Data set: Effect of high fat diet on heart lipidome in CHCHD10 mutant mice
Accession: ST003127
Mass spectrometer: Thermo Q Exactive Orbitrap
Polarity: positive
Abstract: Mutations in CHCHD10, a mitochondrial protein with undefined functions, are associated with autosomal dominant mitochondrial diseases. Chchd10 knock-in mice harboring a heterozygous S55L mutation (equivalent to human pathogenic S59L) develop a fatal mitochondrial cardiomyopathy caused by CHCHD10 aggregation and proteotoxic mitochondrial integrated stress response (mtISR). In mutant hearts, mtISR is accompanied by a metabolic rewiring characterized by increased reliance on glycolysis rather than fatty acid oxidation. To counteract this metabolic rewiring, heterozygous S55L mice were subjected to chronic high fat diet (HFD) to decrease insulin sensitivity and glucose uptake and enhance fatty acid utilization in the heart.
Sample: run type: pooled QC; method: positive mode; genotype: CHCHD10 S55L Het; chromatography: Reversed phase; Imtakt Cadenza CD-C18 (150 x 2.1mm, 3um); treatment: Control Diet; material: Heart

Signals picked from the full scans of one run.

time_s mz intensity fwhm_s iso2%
1075 742.5726 2.2e8 9 12
1075 804.5869 1.2e7 8 -
1076 772.5831 5.3e8 9 11
1076 794.6033 3.1e8 9 14
1076 798.5985 5.8e7 11 17
1077 820.6196 1.7e7 11 20
1079 810.5985 4.0e8 19 15
1080 860.6136 4.8e7 14 16
1080 932.6205 2.2e7 11 22
1081 655.5648 1.5e7 10 -
1082 834.5985 5.7e9 13 16
1083 906.6039 9.2e7 11 17
1083 889.5777 4.2e7 10 17
1083 856.5807 1.7e7 16 19
1085 766.5362 2.6e8 13 -
1085 629.5487 8.8e7 11 12
1085 834.6642 1.9e7 15 -
1087 776.5564 7.7e7 11 12
1090 792.5518 2.1e8 10 14
1090 711.5646 5.9e7 10 11
1090 550.6271 1.3e7 10 11
1092 792.5879 2.5e8 8 -
1092 744.5880 1.2e8 8 12
1092 768.5483 5.5e7 17 12
1092 818.6034 2.3e7 15 -
1093 770.6030 4.7e7 8 -
1095 754.5360 4.9e7 10 29
1096 724.5262 4.7e8 10 12
1096 822.5979 2.3e7 10 25
1097 734.5678 2.6e9 9 11
1097 840.5723 5.8e7 11 15
1100 750.5413 3.2e8 10 13
1100 799.6014 2.1e7 10 -
1101 782.5653 1.5e7 14 -
1102 760.5830 5.5e9 11 13
1102 605.5489 3.0e7 9 13
1102 531.5465 2.9e7 11 10
1102 882.6045 2.1e7 11 22
1102 865.5770 1.3e7 11 21
1103 731.6045 2.8e8 11 12
